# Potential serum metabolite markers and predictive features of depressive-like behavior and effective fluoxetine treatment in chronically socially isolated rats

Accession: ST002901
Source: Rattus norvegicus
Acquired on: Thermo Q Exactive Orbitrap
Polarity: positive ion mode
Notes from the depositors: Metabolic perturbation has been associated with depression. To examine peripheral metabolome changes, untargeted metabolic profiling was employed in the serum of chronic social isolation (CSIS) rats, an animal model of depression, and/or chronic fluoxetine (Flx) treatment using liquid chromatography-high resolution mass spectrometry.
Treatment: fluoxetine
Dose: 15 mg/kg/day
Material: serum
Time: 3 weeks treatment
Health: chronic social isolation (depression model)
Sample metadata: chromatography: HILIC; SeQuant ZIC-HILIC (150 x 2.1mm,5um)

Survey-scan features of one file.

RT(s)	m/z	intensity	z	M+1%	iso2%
732	132.0765	9.6e5	-	-	-
732	277.0374	5.9e5	-	-	-
732	304.0482	4.9e5	-	-	-
732	203.1021	4.1e5	-	-	-
732	74.0235	3.9e5	-	-	-
732	130.1587	3.9e5	-	-	-
732	165.0876	3.0e5	-	-	-
732	496.3385	2.7e5	1	29	-
732	154.0204	2.5e5	-	-	-
732	189.0865	2.1e5	-	-	-
732	157.0604	2.0e5	-	-	-
732	70.0287	1.7e5	-	-	-
732	544.3383	1.2e5	-	-	-
732	110.0598	1.1e5	-	-	-
732	79.9896	1.1e5	-	-	-
732	546.3513	9.3e4	-	-	-
732	165.9873	7.7e4	-	-	-
732	126.0659	7.1e4	-	-	-
732	234.0762	5.6e4	-	-	-
732	129.1044	4.6e4	-	-	-
732	146.1172	3.6e4	-	-	-
732	808.5793	2.7e4	-	-	-
732	75.0554	2.3e4	-	-	-
735	173.0917	1.4e6	-	-	-
735	150.0757	8.9e5	-	-	-
735	127.0863	6.6e5	-	-	-
735	896.4829	6.3e5	2	98	-
735	146.0809	5.7e5	-	-	-
735	86.0962	5.5e5	-	-	-
735	60.0558	4.5e5	-	-	-
735	166.0860	3.5e5	-	-	-
735	107.0467	2.7e5	-	-	-
735	92.0462	1.4e5	-	-	-
735	234.0966	1.4e5	-	-	-
735	520.3387	1.3e5	1	37	-
735	176.1026	1.1e5	-	-	-
735	252.1071	1.1e5	-	-	-
735	251.0995	1.1e5	-	-	-
735	138.0546	1.0e5	-	-	-
735	336.1904	9.1e4	-	-	-
735	157.0969	8.4e4	-	-	-
735	553.7761	7.5e4	-	-	-
735	134.0808	6.0e4	-	-	-
735	140.0703	5.2e4	-	-	-
735	215.1248	4.1e4	-	-	-
735	239.0966	3.8e4	-	-	-
735	128.0618	3.4e4	-	-	-
735	188.0702	3.1e4	-	-	-
735	116.0662	2.3e4	-	-	-
735	149.0636	2.2e4	-	-	-
738	249.1075	4.2e5	-	-	-
738	83.0680	8.3e4	-	-	-
742	134.0446	1.5e6	-	-	-
742	139.0550	5.8e5	-	-	-
742	178.0084	2.2e5	-	-	-
742	175.0823	2.1e5	-	-	-
742	199.9903	6.3e4	-	-	-
745	138.9950	1.1e6	-	-	-
745	154.9899	1.1e6	-	-	-
745	110.0198	7.6e5	-	-	-
745	224.0112	6.0e5	-	-	-
745	180.9894	3.8e5	-	-	-
745	180.0215	3.6e5	-	-	-
745	139.9876	3.4e5	-	-	-
745	141.9579	2.9e5	-	-	-
745	223.9879	2.8e5	-	-	-
745	209.9456	2.8e5	-	-	-
745	181.9879	2.5e5	-	-	-
745	196.0164	2.3e5	-	-	-
745	181.0140	2.2e5	-	-	-
745	199.0007	2.0e5	-	-	-
745	157.0056	1.6e5	-	-	-
745	186.9806	1.5e5	-	-	-
745	226.0115	1.4e5	-	-	-
745	169.9769	1.3e5	-	-	-
745	153.0106	1.3e5	-	-	-
745	141.9830	1.3e5	-	-	-
745	200.9956	1.0e5	-	-	-
745	126.0217	1.0e5	-	-	-
745	137.9872	9.7e4	-	-	-
745	138.0544	8.5e4	-	-	-
745	103.9551	5.5e4	-	-	-
745	81.0421	4.6e4	-	-	-
745	240.1006	3.4e4	-	-	-
745	123.0913	3.2e4	-	-	-
745	205.0006	2.6e4	-	-	-
748	74.0599	8.1e5	-	-	-
748	141.1132	5.0e5	-	-	-
748	60.0558	4.8e5	-	-	-
748	130.1588	4.1e5	-	-	-
748	135.0026	2.0e5	-	-	-
748	143.0812	4.6e4	-	-	-
748	782.5657	4.5e4	-	-	-
748	759.5693	4.0e4	1	58	-
748	342.3355	3.8e4	-	-	-
748	230.2109	3.4e4	-	-	-
748	77.0911	3.1e4	-	-	-
748	362.9250	2.8e4	-	-	-
748	218.1381	2.8e4	-	-	-
748	221.0916	2.7e4	-	-	-
748	390.3350	2.7e4	-	-	-
748	177.1342	2.5e4	-	-	-
751	84.0572	4.7e5	-	-	-
751	164.0915	3.8e5	-	-	-
751	309.1284	3.3e5	1	13	-
751	310.1123	1.1e5	-	-	-
751	270.9769	7.8e4	-	-	-
751	331.1102	7.1e4	-	-	-
751	273.0814	6.4e4	-	-	-
751	291.1175	5.1e4	-	-	-
751	267.1712	4.2e4	-	-	-
751	294.9380	4.0e4	-	-	-
751	380.2548	3.9e4	-	-	-
751	216.9222	3.9e4	-	-	-
751	145.0968	3.4e4	-	-	-
755	104.0704	4.8e5	1	5	-
755	212.1000	2.1e5	-	-	-
755	155.0806	3.2e4	-	-	-
755	353.0914	2.5e4	-	-	-
758	60.0558	4.9e5	-	-	-
758	402.1253	4.8e5	1	16	8
758	129.1020	4.7e5	1	5	-
758	227.0633	4.6e5	-	-	-
758	188.0549	3.5e5	-	-	-
758	249.0450	3.5e5	-	-	-
758	113.1071	2.2e5	-	-	-
758	302.2065	1.9e5	-	-	-
758	860.4698	1.4e5	1	49	-
758	406.1323	1.2e5	-	-	-
758	283.1214	3.9e4	-	-	-
758	242.0750	2.4e4	-	-	-
758	122.0711	2.3e4	-	-	-
758	780.5472	2.2e4	-	-	-
761	61.0398	1.1e6	-	-	-
761	70.0651	5.8e5	1	10	-
761	82.0480	2.9e5	-	-	-
761	177.0866	2.0e5	-	-	-
761	142.0496	1.5e5	-	-	-
761	758.5671	8.2e4	-	-	-
761	156.0418	5.3e4	-	-	-
761	99.0551	4.9e4	-	-	-
761	522.3544	4.7e4	-	-	-
761	265.1110	3.4e4	-	-	-
761	783.5684	3.2e4	-	-	-
761	73.0840	3.2e4	-	-	-
761	199.1073	2.7e4	-	-	-
761	174.1121	2.5e4	-	-	-
761	566.3198	2.5e4	-	-	-
761	109.0714	2.3e4	-	-	-
765	220.0663	1.0e6	1	7	-
765	214.0583	9.3e5	-	-	-
765	115.0863	6.1e5	-	-	-
765	177.1000	5.9e5	-	-	-
765	114.0548	4.9e5	-	-	-
765	133.0969	3.4e5	-	-	-
765	160.0733	2.9e5	-	-	-
765	141.0656	2.8e5	-	-	-
765	271.0479	2.1e5	-	-	-
765	199.0816	2.0e5	-	-	-
765	181.0583	1.8e5	-	-	-
765	153.0633	1.6e5	-	-	-
765	124.0886	1.4e5	-	-	-
765	130.0972	1.1e5	-	-	-
765	238.1086	6.8e4	-	-	-
765	182.0808	3.7e4	-	-	-
765	121.0646	3.7e4	-	-	-
765	200.1276	3.3e4	-	-	-
765	288.1907	3.1e4	-	-	-
765	273.1664	2.8e4	-	-	-
765	815.6966	2.6e4	-	-	-
765	368.4238	2.6e4	-	-	-
771	286.1390	2.2e5	-	-	-
771	288.0739	1.5e5	-	-	-
771	228.1703	1.3e5	-	-	-
771	270.0634	1.2e5	-	-	-
771	191.0659	8.7e4	-	-	-
771	288.0533	5.3e4	-	-	-
771	310.0556	3.2e4	-	-	-
774	123.0852	1.3e6	-	-	-
774	74.0963	1.2e6	-	-	-
774	401.1729	1.5e5	-	-	-
774	834.8874	1.1e5	2	70	-
774	103.0864	4.3e4	-	-	-
774	784.5794	2.3e4	-	-	-
778	270.0998	4.6e5	-	-	-
778	83.0577	4.5e5	-	-	-
778	266.1590	2.7e5	-	-	-
778	175.0710	1.7e5	-	-	-
778	89.0684	1.5e5	-	-	-
778	83.0687	7.5e4	-	-	-
778	274.0913	5.2e4	-	-	-
778	292.1017	4.1e4	-	-	-
778	86.0234	3.1e4	-	-	-
778	85.0395	2.2e4	-	-	-
781	305.1447	4.1e5	1	11	-
781	238.0445	2.6e5	-	-	-
781	180.0862	1.4e5	-	-	-
781	260.0264	1.2e5	-	-	-
781	138.1023	1.1e5	-	-	-
781	425.2107	7.4e4	-	-	-
781	268.1018	5.2e4	-	-	-
781	250.0913	5.0e4	-	-	-
781	81.0471	4.5e4	-	-	-
781	261.1074	3.5e4	-	-	-
781	140.0105	3.4e4	-	-	-
781	168.0651	3.2e4	-	-	-
781	92.0367	2.9e4	-	-	-
781	112.0867	2.4e4	-	-	-
781	118.0903	2.2e4	-	-	-
785	235.0920	9.5e5	-	-	-
785	298.1001	5.5e5	-	-	-
785	320.0820	1.7e5	-	-	-
785	342.0638	1.1e5	-	-	-
785	83.0516	1.0e5	-	-	-
785	240.1334	5.5e4	-	-	-
785	83.0802	4.1e4	-	-	-
785	122.0598	2.4e4	-	-	-
788	126.0547	7.3e4	-	-	-
788	220.0811	6.8e4	-	-	-
788	88.0504	4.9e4	-	-	-
788	242.0750	2.3e4	-	-	-
791	133.0605	1.9e5	-	-	-
791	260.1232	5.1e4	-	-	-
791	191.0398	3.3e4	-	-	-
791	216.9223	3.3e4	-	-	-
791	200.9960	2.6e4	-	-	-
795	295.0949	1.2e5	-	-	-
795	226.9509	9.2e4	-	-	-
795	270.9768	6.8e4	-	-	-
795	243.0945	5.7e4	-	-	-
795	338.1547	4.3e4	-	-	-
795	100.0391	4.3e4	-	-	-
795	139.0499	3.2e4	-	-	-
795	189.0866	2.4e4	-	-	-
795	178.9904	2.3e4	-	-	-
795	188.0702	2.1e4	-	-	-
795	136.9997	2.0e4	-	-	-
798	60.0558	4.7e5	-	-	-
798	169.0967	4.1e5	1	12	-
798	152.0703	3.4e5	1	8	-
798	223.9879	1.3e5	-	-	-
798	134.0597	6.2e4	-	-	-
798	354.9307	5.2e4	-	-	-
798	195.9930	4.5e4	-	-	-
798	195.0045	3.8e4	-	-	-
798	171.1124	3.2e4	-	-	-
798	201.9905	3.2e4	-	-	-
798	113.9633	3.1e4	-	-	-
798	198.0038	3.0e4	-	-	-
798	130.0609	2.5e4	-	-	-
798	241.0289	2.5e4	-	-	-
798	109.0713	2.2e4	-	-	-
801	277.0456	4.9e5	-	-	-
801	299.0274	2.1e5	-	-	-
801	224.1124	1.3e5	-	-	-
801	126.0216	1.3e5	-	-	-
801	184.1440	1.3e5	-	-	-
801	206.1018	7.2e4	-	-	-
801	151.0862	5.0e4	-	-	-
801	282.1173	2.5e4	-	-	-
805	105.0421	1.5e6	-	-	-
805	246.0941	1.7e5	-	-	-
805	302.1337	8.7e4	-	-	-
805	254.1493	3.9e4	-	-	-
805	219.0970	3.5e4	-	-	-
805	256.1748	2.6e4	-	-	-
805	106.0860	2.6e4	-	-	-
808	582.2919	7.3e5	2	51	-
808	288.1908	2.4e5	1	12	-
808	698.3394	2.1e5	2	87	-
808	238.1543	1.5e5	-	-	-
808	668.3336	1.3e5	2	86	-
808	243.1444	9.7e4	-	-	-
808	262.1026	8.6e4	-	-	-
808	83.0679	8.1e4	-	-	-
808	149.0553	4.8e4	-	-	-
808	83.0745	2.5e4	-	-	-
808	75.0570	2.5e4	-	-	-
808	117.1020	2.0e4	-	-	-
811	266.1590	2.5e5	-	-	-
811	227.1384	1.8e5	-	-	-
811	135.0025	1.5e5	-	-	-
811	238.0888	8.4e4	-	-	-
811	393.2964	5.2e4	-	-	-
811	83.0403	4.8e4	-	-	-
811	667.2389	3.5e4	-	-	-
811	243.9411	2.3e4	-	-	-
815	250.1769	5.4e4	-	-	-
815	589.3177	3.4e4	-	-	-
815	406.3282	2.5e4	-	-	-
815	413.2650	2.1e4	-	-	-
818	474.2548	4.3e4	-	-	-
818	783.5702	2.6e4	-	-	-
821	777.3739	4.6e5	2	76	-
821	246.1079	3.8e4	-	-	-
821	274.1753	2.9e4	-	-	-
824	260.0522	2.7e5	-	-	-
824	107.9666	4.0e4	-	-	-
824	189.0729	3.6e4	-	-	-
824	249.1049	3.4e4	-	-	-
828	74.0963	1.4e6	-	-	-
828	182.0920	5.8e5	1	8	-
828	163.0710	8.0e4	-	-	-
828	305.1234	6.8e4	-	-	-
828	109.0758	6.4e4	-	-	-
831	105.0421	1.5e6	-	-	-
831	276.1183	1.6e5	-	-	-
831	124.0885	1.6e5	-	-	-
831	98.9829	1.2e5	-	-	-
831	416.0652	6.2e4	-	-	-
831	155.0812	4.2e4	-	-	-
831	165.0098	3.8e4	-	-	-
834	245.1853	1.6e6	-	-	-
834	221.0179	1.0e6	1	6	-
834	84.0806	6.6e5	-	-	-
834	102.0660	3.4e5	-	-	-
834	280.0785	2.7e5	-	-	-
834	67.0417	2.7e5	-	-	-
834	258.0833	2.0e5	-	-	-
834	222.1135	1.7e5	-	-	-
834	187.1437	1.6e5	-	-	-
834	358.1120	1.5e5	-	-	-
834	317.1575	1.4e5	-	-	-
834	358.0339	1.1e5	-	-	-
834	238.0862	9.4e4	-	-	-
834	786.5977	7.8e4	-	-	-
834	101.0707	6.7e4	-	-	-
834	141.1018	6.1e4	-	-	-
834	167.0447	5.7e4	-	-	-
834	239.0966	5.3e4	-	-	-
834	192.1015	4.8e4	-	-	-
834	228.2315	4.6e4	-	-	-
834	92.1100	4.3e4	-	-	-
834	68.0495	3.5e4	-	-	-
834	182.0087	2.9e4	-	-	-
834	174.1120	2.4e4	-	-	-
838	794.2947	1.3e6	1	30	-
838	124.9993	1.0e6	-	-	-
838	259.1069	7.8e5	-	-	-
838	665.7440	7.2e5	-	-	-
838	64.5263	6.3e5	-	-	-
838	408.6424	4.2e5	2	34	-
838	166.0259	3.4e5	-	-	-
838	140.0104	3.4e5	-	-	-
838	537.6946	3.3e5	-	-	-
838	553.1671	3.1e5	-	-	-
838	71.0722	1.1e5	-	-	-
838	60.0809	9.0e4	-	-	-
838	64.7771	6.9e4	-	-	-
838	154.0495	4.4e4	-	-	-
838	83.0469	4.2e4	-	-	-
838	172.1521	3.8e4	-	-	-
838	811.6001	3.8e4	-	-	-
838	123.0912	2.9e4	-	-	-
838	154.0859	2.8e4	-	-	-
841	296.0648	1.5e6	1	6	6
841	605.1806	5.8e5	1	19	-
841	258.1279	4.4e5	-	-	-
841	82.0479	3.0e5	-	-	-
841	571.1865	2.2e5	-	-	-
841	185.1280	1.5e5	-	-	-
841	258.0793	1.5e5	-	-	-
841	66.0339	1.3e5	-	-	-
841	284.1056	1.2e5	-	-	-
841	257.9981	1.2e5	-	-	-
841	213.1593	1.2e5	-	-	-
841	442.6357	1.1e5	-	-	-
841	443.5870	1.0e5	-	-	-
841	240.0784	8.1e4	-	-	-
841	70.0216	7.8e4	-	-	-
841	566.1733	6.0e4	-	-	-
841	673.1672	5.8e4	-	-	-
841	209.1379	5.6e4	-	-	-
841	525.3727	5.2e4	-	-	-
841	242.1020	4.5e4	-	-	-
841	178.0706	3.9e4	-	-	-
841	137.0707	3.4e4	-	-	-
841	197.1278	3.1e4	-	-	-
841	132.0805	3.1e4	-	-	-
841	380.0158	3.0e4	-	-	-
844	61.0398	1.2e6	1	3	-
844	144.9818	7.7e5	-	-	-
844	84.0572	7.7e5	-	-	-
844	72.0807	4.8e5	-	-	-
844	125.0150	4.8e5	-	-	-
844	348.0783	4.7e5	-	-	-
844	60.0445	2.5e5	-	-	-
844	280.1072	1.8e5	-	-	-
844	69.0447	1.3e5	-	-	-
844	240.1055	1.3e5	-	-	-
844	392.1044	1.0e5	-	-	-
844	280.1044	7.6e4	-	-	-
844	222.0853	6.5e4	-	-	-
844	595.1514	5.6e4	-	-	-
844	178.1221	5.0e4	-	-	-
844	216.1225	4.3e4	-	-	-
844	167.0892	3.8e4	-	-	-
844	212.0947	3.6e4	-	-	-
844	85.0395	2.3e4	-	-	-
848	74.0963	1.6e6	-	-	-
